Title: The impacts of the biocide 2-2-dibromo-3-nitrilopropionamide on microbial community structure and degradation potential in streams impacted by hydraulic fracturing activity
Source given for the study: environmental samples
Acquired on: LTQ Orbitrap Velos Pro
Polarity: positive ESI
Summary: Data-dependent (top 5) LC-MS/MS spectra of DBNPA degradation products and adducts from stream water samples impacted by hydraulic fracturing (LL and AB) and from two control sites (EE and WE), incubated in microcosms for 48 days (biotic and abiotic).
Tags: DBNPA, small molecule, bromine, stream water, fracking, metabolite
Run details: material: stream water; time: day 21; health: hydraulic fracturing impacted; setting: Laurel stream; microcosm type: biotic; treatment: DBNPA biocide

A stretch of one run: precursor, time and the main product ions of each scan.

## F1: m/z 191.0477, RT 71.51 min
145.9899/100
175.0488/32
144.9823/12
129.9587/11
164.0005/7
163.0378/6
116.9956/5
145.0272/5
116.9872/4

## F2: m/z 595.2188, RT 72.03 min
550.1612/100
505.1034/88
350.0662/17
502.1036/4

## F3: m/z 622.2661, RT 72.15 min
422.1711/100
377.1136/66
577.2083/19
604.0811/10
606.8630/5
250.0546/5
596.7761/5
488.5863/5
241.9624/5
432.7196/5
195.0253/5
231.0905/5
286.7379/4
256.0567/4

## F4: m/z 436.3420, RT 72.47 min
336.2281/100
337.2316/92
226.1914/58
418.3258/43
391.2847/34
417.3226/33
209.1649/32
227.1948/27
210.1488/21
210.1680/13
375.8366/12
211.1523/8
392.8385/7
324.9122/6
326.2809/5
228.1597/5
393.0282/4
337.9713/4

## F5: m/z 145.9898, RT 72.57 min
129.1023/100
117.9950/75
118.0188/37
129.0236/27
128.1182/14
117.9587/9
136.0054/7
99.9840/6
117.0033/4
66.0160/4
109.9150/4
97.9635/4
117.9395/4
97.0846/3
60.0905/3
72.0074/3
88.9245/3

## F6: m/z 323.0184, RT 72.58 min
304.0242/100
305.0275/44
295.0239/12
323.0184/8
251.0341/7
306.0763/5

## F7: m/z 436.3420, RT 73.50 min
337.2316/100
336.2283/90
391.2843/72
226.1915/54
418.3257/47
209.1643/21
227.1946/20
210.1486/18
120.0237/15
210.1679/15
375.8366/14
417.3226/14
392.8380/10
322.9163/8
231.8398/7
309.0933/7
387.6745/6
227.7700/6

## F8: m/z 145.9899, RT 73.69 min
129.1023/100
117.9950/66
118.0188/24
129.0236/17
128.1183/11
136.0055/5
72.0806/5
120.0235/4
99.9843/4
117.9586/4
89.9639/3

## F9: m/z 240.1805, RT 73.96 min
222.9930/100
195.1227/65
223.9771/50
120.0237/10
136.0055/8
151.0296/7
152.0328/7
193.9585/6
221.9630/6
136.8766/5
97.0665/5
196.0219/5
74.0426/5
204.9134/5
195.2158/5
72.0823/5
174.8288/5
165.1450/5

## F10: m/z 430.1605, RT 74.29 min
385.1031/100
413.0768/61
320.9193/51
318.9219/31
368.0762/11
342.0190/11
412.0434/11
319.9274/9
208.9537/8
120.0236/7
210.9504/7
402.0582/6
395.0672/6
360.0280/6
369.3538/6
224.7857/5
227.0776/5
384.0490/5

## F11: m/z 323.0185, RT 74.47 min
304.0240/100
305.0276/54
295.0237/19
323.0186/14
251.0339/14
306.0763/7
120.0237/4

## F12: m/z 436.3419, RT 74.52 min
391.2845/100
337.2315/67
336.2280/56
226.1915/39
418.3257/24
375.8369/18
227.1948/14
209.1649/14
417.3215/14
120.0238/11
210.1488/11
392.8392/9
324.9122/8
211.1521/8
347.8441/7
389.8513/6
391.2040/6
117.9948/5

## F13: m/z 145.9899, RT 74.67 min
129.1022/100
117.9950/88
118.0188/32
129.0235/18
128.1184/8
120.0236/5
136.0060/5
131.8245/4
71.0685/4
98.1050/4
94.9193/4
78.0941/4
54.0120/4
69.1012/3
116.9358/3
116.9013/3

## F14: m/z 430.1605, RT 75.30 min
385.1031/100
320.9193/74
413.0768/46
318.9225/35
208.9534/21
319.9277/12
342.0166/9
367.0966/8
412.0460/7
207.2148/7
257.2011/7
395.0657/6
244.7251/6
315.0748/6
147.9607/6
173.1300/6
271.9506/6
130.9064/6

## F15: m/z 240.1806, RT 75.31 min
222.9929/100
223.9770/57
195.1228/50
136.0059/9
120.0233/7
86.9927/5
151.0287/4
83.0596/4
169.1346/4
107.1340/4
210.9816/3
84.9233/3
139.9052/3
226.9114/3
167.7995/3

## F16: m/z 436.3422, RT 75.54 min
391.2845/100
337.2314/31
336.2281/29
226.1915/14
209.1654/10
418.3270/8
417.3232/6
227.1951/6
210.1489/6
375.8374/6
337.9713/5
322.9173/5
392.8979/5
120.0234/4
392.8387/4
324.9142/4
350.8022/4
431.7315/4

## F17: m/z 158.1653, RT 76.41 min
140.1070/100
114.0914/40
96.9609/32
106.9919/24
120.0237/20
116.9763/14
114.9715/10
113.0599/9
124.9672/9
136.0059/7
72.0809/5
128.9508/5
89.9040/4
95.9164/3
152.8427/3
143.9022/3
142.9379/3
105.1299/3

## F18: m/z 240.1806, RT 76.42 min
222.9929/100
223.9770/45
195.1227/38
120.0236/15
136.0057/5
222.9635/4
221.9601/3
161.0374/3
222.0462/3
205.9139/3

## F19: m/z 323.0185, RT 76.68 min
304.0241/100
305.0275/47
295.0239/25
251.0339/20
323.0186/19
120.0235/7
306.0756/4
296.0269/4

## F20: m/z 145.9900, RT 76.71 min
117.9950/100
129.1022/83
118.0187/29
129.0234/16
120.0236/15
136.0056/9
117.9586/9
128.1183/8
99.9841/7
124.0274/4
93.8663/4
102.8714/4
135.8625/4
133.0239/4
60.9334/4
62.9105/4
89.1141/4
126.1139/3

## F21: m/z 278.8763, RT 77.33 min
263.9382/100
120.0236/25
250.8818/10
136.0055/6
207.0445/5
270.9776/4
250.0511/4
179.0493/4
162.0759/4
117.9954/4
225.1400/4
199.0902/3
71.9307/3
276.0188/3

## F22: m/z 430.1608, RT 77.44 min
385.1029/100
320.9191/75
413.0766/42
318.9221/36
342.0175/16
208.9530/13
120.0235/13
368.0752/11
341.0159/9
210.9493/7
319.9247/6
412.0473/6
117.9948/6
136.0056/5
265.8925/5
229.0487/5
360.0282/5
405.8174/5

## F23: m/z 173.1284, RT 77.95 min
155.0703/100
120.0237/34
111.0441/21
136.0056/13
171.1107/7
114.0911/7
147.9521/7
51.9451/6
167.8367/6
64.9321/6
95.8587/5

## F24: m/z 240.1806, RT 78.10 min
222.9930/100
223.9770/53
195.1227/45
120.0235/17
144.0345/10
221.9617/9
136.0051/6
222.9596/5
222.9456/4
222.8980/4
170.1732/3
90.0251/3
211.8777/3
81.9899/3
84.9641/3
150.0794/3
106.9270/3
74.9399/3

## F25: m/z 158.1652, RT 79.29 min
140.1070/100
114.0914/34
96.9609/33
106.9919/14
114.9714/11
116.9765/10
113.0598/10
120.0235/9
128.9510/7
136.0052/5
124.9669/5
141.1380/4
141.0653/4

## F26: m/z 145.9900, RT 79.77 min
117.9950/100
129.1022/75
118.0187/29
120.0236/25
129.0238/23
117.9587/9
136.0058/8
99.9844/7
128.1187/6
105.9352/5
107.8857/5
50.0385/5
136.0967/4
118.8421/4
